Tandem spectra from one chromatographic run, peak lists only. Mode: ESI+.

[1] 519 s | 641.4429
# m/z, int
117.0910, 4
149.0610, 2
233.1766, 2
313.2080, 2
389.2574, 2
447.2991, 3
505.3435, 2
621.4212, 3
639.4430, 2
641.4434, 100

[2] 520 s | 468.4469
# m/z, int
102.0934, 12
311.2990, 51
312.2992, 11
328.3253, 18
329.3256, 4
368.3577, 100
369.3619, 34
465.3373, 6
466.3405, 3
468.4487, 57

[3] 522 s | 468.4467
# m/z, int
102.0930, 14
311.2994, 48
312.3025, 11
328.3302, 21
368.3578, 100
369.3603, 35
370.3629, 6
412.3795, 5
465.3260, 7
468.4464, 63

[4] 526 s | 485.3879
# m/z, int
202.0868, 6
483.3583, 5
485.3868, 100

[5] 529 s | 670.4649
# m/z, int
117.0926, 5
175.1384, 2
186.1293, 1
331.2107, 1
389.2541, 2
447.3062, 2
505.3349, 2
563.3766, 2
667.4570, 1
670.4655, 100

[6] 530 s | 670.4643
# m/z, int
117.0937, 4
175.1341, 2
233.1768, 1
313.2016, 1
389.2574, 2
447.2954, 1
505.3292, 1
621.4238, 2
631.1770, 1
670.4639, 100

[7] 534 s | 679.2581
# m/z, int
337.1088, 45
338.1126, 13
365.1400, 100
366.1439, 22
367.1447, 2

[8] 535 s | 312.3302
# m/z, int
88.0784, 15
105.0337, 23
149.0613, 58
150.0631, 5
310.3155, 6
312.3304, 100

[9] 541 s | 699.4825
# m/z, int
117.0914, 3
175.1346, 3
184.0753, 2
186.1282, 2
233.1765, 3
447.3004, 3
505.3371, 3
563.3786, 3
621.4249, 2
699.4835, 100

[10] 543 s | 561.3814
# m/z, int
140.0700, 2
225.1125, 4
281.1396, 2
282.2829, 2
337.1066, 1
337.2740, 1
340.1857, 1
559.3892, 2
561.3821, 100

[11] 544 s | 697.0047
# m/z, int
117.0928, 98
175.1349, 84
186.1235, 51
233.1802, 59
331.2126, 42
389.2538, 100
447.3010, 79
505.3398, 92
563.3845, 45
621.4218, 70

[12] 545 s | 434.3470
# m/z, int
238.1586, 2
252.1396, 2
254.1613, 2
266.1519, 2
280.1718, 3
322.2121, 2
404.3002, 11
405.3023, 4
419.3214, 3
434.3461, 100

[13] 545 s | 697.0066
# m/z, int
115.0791, 63
117.0919, 100
157.1066, 45
175.1363, 64
389.2508, 55
447.3012, 75
563.3843, 69
621.4238, 79
679.4646, 63
695.4603, 47

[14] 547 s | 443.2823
# m/z, int
149.0983, 2
355.3047, 2
356.3017, 2
389.1798, 2
440.3647, 10
441.3043, 1
441.3647, 6
443.2814, 100

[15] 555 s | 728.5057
# m/z, int
117.0926, 3
157.1062, 2
175.1361, 2
337.1122, 2
389.2568, 3
447.2964, 3
505.3384, 4
563.3801, 3
621.4207, 3
728.5063, 100

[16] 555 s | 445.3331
# m/z, int
147.1187, 5
149.0632, 7
281.2486, 5
315.0986, 7
442.3753, 8
443.3361, 12
443.3892, 20
445.3336, 100

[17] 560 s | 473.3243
# m/z, int
105.0345, 12
149.0611, 87
150.0663, 9
249.0702, 18
305.1334, 48
306.1359, 10
307.2661, 38
361.1968, 100
362.2013, 21
417.2611, 17

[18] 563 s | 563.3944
# m/z, int
225.1129, 4
282.2844, 16
283.2841, 3
299.3116, 4
309.3287, 3
310.3137, 16
327.3433, 5
337.1096, 3
561.4177, 8
563.3967, 100

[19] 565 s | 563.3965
# m/z, int
225.1109, 9
281.2980, 10
282.2835, 32
299.3087, 16
310.3141, 57
311.3260, 7
327.3399, 12
561.3000, 5
561.4166, 16
563.3965, 100

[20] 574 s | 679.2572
# m/z, int
138.0550, 5
204.0872, 4
264.2718, 6
337.0546, 3
337.1091, 46
338.1120, 11
365.1385, 100
366.1440, 25
367.1451, 5
677.4752, 4

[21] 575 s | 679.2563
# m/z, int
138.0565, 7
204.0845, 4
264.2692, 3
337.1070, 51
338.1120, 11
365.1401, 100
366.1431, 27
367.1406, 2
628.6057, 3
677.4631, 3

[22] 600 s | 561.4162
# m/z, int
262.2555, 3
275.1295, 3
282.2843, 4
310.3117, 3
337.1074, 8
559.3297, 3
559.4059, 3
559.4376, 3
559.5220, 3
561.4162, 100

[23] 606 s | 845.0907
# m/z, int
117.0925, 5
186.1265, 4
389.2615, 4
447.2939, 6
563.3804, 6
621.4238, 5
622.4316, 4
679.4684, 6
843.5837, 7
845.0903, 100

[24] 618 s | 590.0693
# m/z, int
174.0733, 4
209.0349, 4
249.0647, 4
389.2548, 5
409.2718, 4
467.3179, 5
505.3385, 5
559.0261, 3
563.3842, 4
590.0698, 100

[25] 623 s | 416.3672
# m/z, int
122.0749, 3
123.0807, 4
150.0686, 22
151.0764, 100
152.0810, 15
164.0853, 4
177.0913, 4
191.1081, 21
192.1116, 3
416.3675, 25

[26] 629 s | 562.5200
# m/z, int
109.0999, 6
123.1194, 6
133.0990, 7
245.2298, 6
264.2715, 100
265.2758, 36
279.2358, 7
282.2813, 25
544.5173, 6
559.4451, 7

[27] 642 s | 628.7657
# m/z, int
117.0921, 5
317.1768, 10
389.2566, 5
438.2929, 6
447.2932, 9
505.3380, 7
621.4191, 5
625.5049, 21
626.5090, 13
628.7650, 100

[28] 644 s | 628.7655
# m/z, int
174.0722, 4
389.2546, 5
447.2898, 6
496.3340, 4
505.3367, 8
563.3839, 5
621.4208, 6
625.5042, 12
626.5053, 5
628.7627, 100

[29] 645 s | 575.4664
# m/z, int
227.2029, 16
228.2089, 3
309.2808, 2
573.1823, 3
573.3020, 2
573.4547, 2
575.4680, 100

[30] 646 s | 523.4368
# m/z, int
521.3040, 2
523.4354, 100

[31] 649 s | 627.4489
# m/z, int
117.0910, 7
409.2697, 7
438.2894, 10
447.2948, 15
505.3338, 10
542.0104, 11
621.4233, 10
624.0370, 100
625.0377, 16
625.5051, 16

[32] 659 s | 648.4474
# m/z, int
174.0750, 4
337.1106, 9
380.2474, 4
389.2564, 7
409.2695, 7
438.2917, 8
447.2942, 7
563.3789, 7
621.4214, 8
648.4486, 100

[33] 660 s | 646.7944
# m/z, int
117.0917, 73
389.2533, 91
409.2710, 67
438.2951, 60
447.2921, 67
467.3133, 57
496.3338, 45
505.3401, 60
563.3798, 93
621.4237, 100

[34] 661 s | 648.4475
# m/z, int
175.1372, 3
337.1061, 11
389.2548, 5
409.2723, 7
447.2931, 7
496.3334, 5
505.3333, 6
563.3762, 7
621.4255, 7
648.4470, 100

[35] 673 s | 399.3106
# m/z, int
115.9649, 13
116.9737, 9
118.9670, 5
189.0051, 6
399.3114, 100

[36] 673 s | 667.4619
# m/z, int
117.0921, 5
186.1251, 5
409.2727, 4
409.7694, 3
438.2894, 5
505.3350, 5
563.3767, 3
564.3885, 4
621.4183, 7
667.4617, 100

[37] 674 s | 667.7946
# m/z, int
117.0908, 4
175.1323, 4
409.2725, 7
447.2920, 6
467.3122, 8
496.3320, 5
505.3481, 5
525.3605, 5
621.4236, 7
667.7928, 100

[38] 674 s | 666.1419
# m/z, int
117.0921, 60
389.2551, 59
438.2932, 50
447.2951, 100
467.3149, 49
467.8183, 40
505.3344, 57
563.3792, 39
621.4194, 55
622.4207, 40

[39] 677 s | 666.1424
# m/z, int
389.2514, 70
409.2702, 87
438.2939, 61
447.2988, 59
467.3110, 47
496.3327, 54
496.8350, 44
505.3387, 64
563.3752, 100
621.4198, 48

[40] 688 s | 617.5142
# m/z, int
393.9692, 7
413.9781, 5
415.9758, 3
455.9877, 6
475.9984, 6
477.9935, 15
540.0090, 32
558.0182, 12
615.4926, 4
617.5151, 100

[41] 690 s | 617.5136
# m/z, int
351.9639, 4
393.9723, 9
413.9767, 7
415.9757, 6
455.9915, 8
475.9935, 9
477.9922, 21
540.0078, 49
558.0182, 16
617.5157, 100

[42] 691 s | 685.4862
# m/z, int
175.1343, 74
186.1226, 71
389.2519, 82
438.2891, 66
447.2950, 77
496.3326, 100
505.3332, 64
525.3477, 97
563.3885, 69
621.4179, 51

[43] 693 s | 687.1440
# m/z, int
438.2927, 6
447.2959, 4
467.8245, 4
496.3370, 5
496.8361, 4
525.3468, 5
563.3798, 4
621.4259, 7
679.4664, 5
687.1409, 100

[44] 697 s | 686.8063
# m/z, int
389.2558, 5
409.2682, 8
438.2903, 6
467.3166, 9
496.3331, 6
505.3362, 6
563.3857, 7
621.4231, 5
679.4656, 5
686.8046, 100

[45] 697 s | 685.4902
# m/z, int
157.1057, 72
175.1356, 67
409.2645, 68
447.2946, 82
467.3102, 61
496.3327, 81
505.3396, 100
563.3727, 60
621.4146, 82
679.4592, 85

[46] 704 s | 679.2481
# m/z, int
115.9643, 6
117.0941, 6
313.1974, 5
337.1064, 50
338.1112, 10
365.1371, 100
366.1392, 19
409.2693, 6
409.7648, 5
496.8363, 5

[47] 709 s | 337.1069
# m/z, int
143.0004, 5
335.1859, 13
337.1064, 100

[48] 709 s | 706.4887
# m/z, int
233.1813, 5
365.1371, 51
366.1387, 7
389.2491, 6
409.2744, 7
467.3089, 6
496.8342, 4
525.3542, 4
563.3760, 4
706.4896, 100

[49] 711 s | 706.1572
# m/z, int
351.2279, 6
365.1382, 35
380.2488, 4
389.2487, 4
409.2686, 6
409.7737, 4
438.2927, 4
447.2948, 6
496.3385, 4
706.1543, 100

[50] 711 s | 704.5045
# m/z, int
117.0907, 22
365.1382, 100
389.2559, 17
409.2673, 36
438.2928, 27
447.2929, 31
496.8358, 21
505.3297, 20
621.4174, 24
679.4651, 26

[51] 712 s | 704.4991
# m/z, int
175.1360, 24
365.1345, 100
366.1399, 26
409.2710, 38
438.2920, 22
447.2966, 30
467.3120, 40
467.8232, 25
505.3373, 29
679.4641, 33

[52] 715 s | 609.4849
# m/z, int
327.2290, 100
328.2338, 22
329.2336, 3
606.4375, 2
606.5143, 6
609.4826, 30

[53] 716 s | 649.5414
# m/z, int
327.2289, 5
337.1043, 47
338.1068, 9
649.5397, 100

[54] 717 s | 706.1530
# m/z, int
117.0922, 4
365.1376, 19
366.1430, 4
389.2477, 4
409.2674, 5
438.2897, 5
447.2921, 5
467.3118, 5
496.3308, 6
706.1543, 100

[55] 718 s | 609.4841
# m/z, int
327.1647, 4
327.2298, 100
328.2353, 16
606.5150, 8
609.4839, 34

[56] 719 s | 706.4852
# m/z, int
365.1381, 15
366.1390, 3
380.2509, 4
409.2659, 3
438.2934, 3
447.2877, 3
467.3093, 3
525.8501, 3
679.4613, 3
706.4867, 100

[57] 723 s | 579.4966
# m/z, int
284.2679, 1
579.4974, 100

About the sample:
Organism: Homo sapiens
Mass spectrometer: maXis
Preparation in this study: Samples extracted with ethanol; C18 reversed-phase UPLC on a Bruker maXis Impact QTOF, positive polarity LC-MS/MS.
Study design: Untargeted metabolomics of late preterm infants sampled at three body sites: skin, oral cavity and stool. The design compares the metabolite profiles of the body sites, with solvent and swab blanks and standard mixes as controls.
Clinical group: healthy late preterm infant
Material: feces
Method: C18 RP-UPLC maXis Impact positive mode
